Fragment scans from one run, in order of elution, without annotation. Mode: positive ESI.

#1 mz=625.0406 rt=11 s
{"mzs": [477.989,540.006,558.017,622.029,623.032],
 "intensities": [5,12,4,100,19]}

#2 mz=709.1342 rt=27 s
{"mzs": [88.112,540.000,622.027,623.034],
 "intensities": [10,4,100,14]}

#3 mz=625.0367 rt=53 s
{"mzs": [477.989,540.007,622.029,623.032],
 "intensities": [4,10,100,18]}

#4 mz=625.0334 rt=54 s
{"mzs": [477.989,540.007,558.017,622.029,623.032],
 "intensities": [5,13,4,100,18]}

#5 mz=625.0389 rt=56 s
{"mzs": [477.990,540.006,622.029,623.031],
 "intensities": [4,11,100,20]}

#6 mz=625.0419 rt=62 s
{"mzs": [477.990,540.007,622.029,623.032],
 "intensities": [5,12,100,20]}

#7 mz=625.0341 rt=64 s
{"mzs": [477.988,540.006,622.029,623.032],
 "intensities": [4,12,100,19]}

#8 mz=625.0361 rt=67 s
{"mzs": [477.990,540.006,622.029,623.032],
 "intensities": [5,11,100,19]}

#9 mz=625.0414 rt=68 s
{"mzs": [477.989,540.006,622.029,623.032],
 "intensities": [5,11,100,19]}

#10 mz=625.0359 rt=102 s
{"mzs": [477.989,540.006,622.029,623.031],
 "intensities": [4,11,100,19]}

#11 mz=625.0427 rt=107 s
{"mzs": [477.989,540.007,622.029,623.032],
 "intensities": [5,12,100,20]}

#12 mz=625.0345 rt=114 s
{"mzs": [477.988,540.006,622.029,623.032],
 "intensities": [5,12,100,18]}

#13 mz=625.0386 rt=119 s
{"mzs": [477.990,540.006,558.018,622.029,623.032],
 "intensities": [5,12,4,100,18]}

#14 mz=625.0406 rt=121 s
{"mzs": [477.989,540.006,558.016,622.029,623.032],
 "intensities": [5,12,4,100,19]}

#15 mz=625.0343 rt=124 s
{"mzs": [477.989,540.006,622.029,623.031],
 "intensities": [5,13,100,18]}

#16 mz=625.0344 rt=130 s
{"mzs": [477.990,540.007,558.017,622.029,623.032],
 "intensities": [5,13,5,100,18]}

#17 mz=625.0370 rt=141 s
{"mzs": [477.990,540.007,622.029,623.032],
 "intensities": [5,12,100,19]}

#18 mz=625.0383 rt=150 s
{"mzs": [477.989,540.006,622.029,623.032],
 "intensities": [5,13,100,19]}

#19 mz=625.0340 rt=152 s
{"mzs": [477.988,540.007,622.029,623.032],
 "intensities": [5,11,100,18]}

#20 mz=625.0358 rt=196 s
{"mzs": [477.989,540.006,558.017,622.029,623.031],
 "intensities": [5,12,4,100,20]}

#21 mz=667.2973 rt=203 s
{"mzs": [287.141,305.147,341.154,476.180,482.236,483.232,508.210,622.028,623.026,665.274],
 "intensities": [6,14,7,5,6,5,7,100,11,6]}

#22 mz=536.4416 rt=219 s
{"mzs": [72.082,146.165,412.318,430.330,447.363,448.344,449.346,462.358,465.372,466.378,519.416,520.421,521.421,536.442],
 "intensities": [2,1,2,2,1,23,6,2,7,1,25,9,2,100]}

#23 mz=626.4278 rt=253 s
{"mzs": [541.009,622.029,623.030,624.033],
 "intensities": [11,4,100,25]}

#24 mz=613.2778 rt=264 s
{"mzs": [142.938,231.149,277.155,535.454,611.260,613.277],
 "intensities": [89,9,8,6,22,100]}

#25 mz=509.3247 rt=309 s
{"mzs": [203.145,509.322],
 "intensities": [5,100]}

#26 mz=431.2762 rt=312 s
{"mzs": [429.260,431.276],
 "intensities": [39,100]}

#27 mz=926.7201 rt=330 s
{"mzs": [448.339,908.710,926.720],
 "intensities": [1,1,100]}

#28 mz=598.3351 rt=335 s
{"mzs": [142.937,162.054,163.057,175.150,190.050,208.059,337.255,355.270,356.258],
 "intensities": [5,100,9,6,36,57,5,9,5]}

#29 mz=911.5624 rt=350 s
{"mzs": [437.194,438.196,439.198],
 "intensities": [100,26,5]}

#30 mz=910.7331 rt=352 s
{"mzs": [437.195,438.200,908.708,910.726],
 "intensities": [18,4,9,100]}

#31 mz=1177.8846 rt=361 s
{"mzs": [339.268,357.278,358.281,375.289,376.292,785.592,786.596],
 "intensities": [6,100,26,17,4,11,6]}

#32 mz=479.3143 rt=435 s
{"mzs": [201.159,479.314],
 "intensities": [5,100]}

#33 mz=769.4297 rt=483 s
{"mzs": [295.150,497.278,585.297,681.381,682.376,769.440],
 "intensities": [5,14,5,16,5,100]}

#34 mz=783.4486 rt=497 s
{"mzs": [497.275,695.407,783.455],
 "intensities": [6,4,100]}

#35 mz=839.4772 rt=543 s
{"mzs": [223.883,295.152,383.168,479.265,567.315,568.323,656.334,751.427,752.437,839.479],
 "intensities": [3,12,7,8,13,4,3,12,4,100]}

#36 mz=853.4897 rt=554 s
{"mzs": [284.805,295.148,383.167,479.262,493.283,567.314,581.333,655.334,669.340,751.437,765.441,853.491],
 "intensities": [2,3,2,3,3,2,3,2,3,2,4,100]}

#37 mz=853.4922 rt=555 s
{"mzs": [295.147,479.260,567.302,581.329,669.359,751.429,765.433,853.494],
 "intensities": [4,3,2,7,3,3,4,100]}

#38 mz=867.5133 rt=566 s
{"mzs": [342.781,581.325,867.508],
 "intensities": [4,4,100]}

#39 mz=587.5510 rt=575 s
{"mzs": [80.950,558.008,587.550],
 "intensities": [5,3,100]}

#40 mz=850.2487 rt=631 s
{"mzs": [73.048,147.065,221.083,223.061,239.093,266.999,281.049,285.010,297.083,299.061,300.058,341.017,343.015,355.069,356.070,357.067,359.028,360.034,371.101,372.103,373.095,374.108,429.091,430.089,431.087,445.117,446.125],
 "intensities": [9,5,5,15,5,7,12,17,6,23,6,10,4,100,21,16,26,6,30,6,7,5,20,10,5,9,8]}

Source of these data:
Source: Mus musculus
MS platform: maXis
Preparation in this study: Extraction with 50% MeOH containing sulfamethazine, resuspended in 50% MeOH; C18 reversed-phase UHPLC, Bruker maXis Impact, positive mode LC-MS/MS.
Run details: latitude and longitude as deposited: 34.15 N, 118.14 W; genotype: TH-Cre; time: pre-injection day 1; extract: 50% methanol; treatment: control (no stimulation); method: C18 UHPLC maXis positive; material: fecal pellet
Data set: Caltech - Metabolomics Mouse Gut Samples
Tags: mouse, fecal, cecum
MassIVE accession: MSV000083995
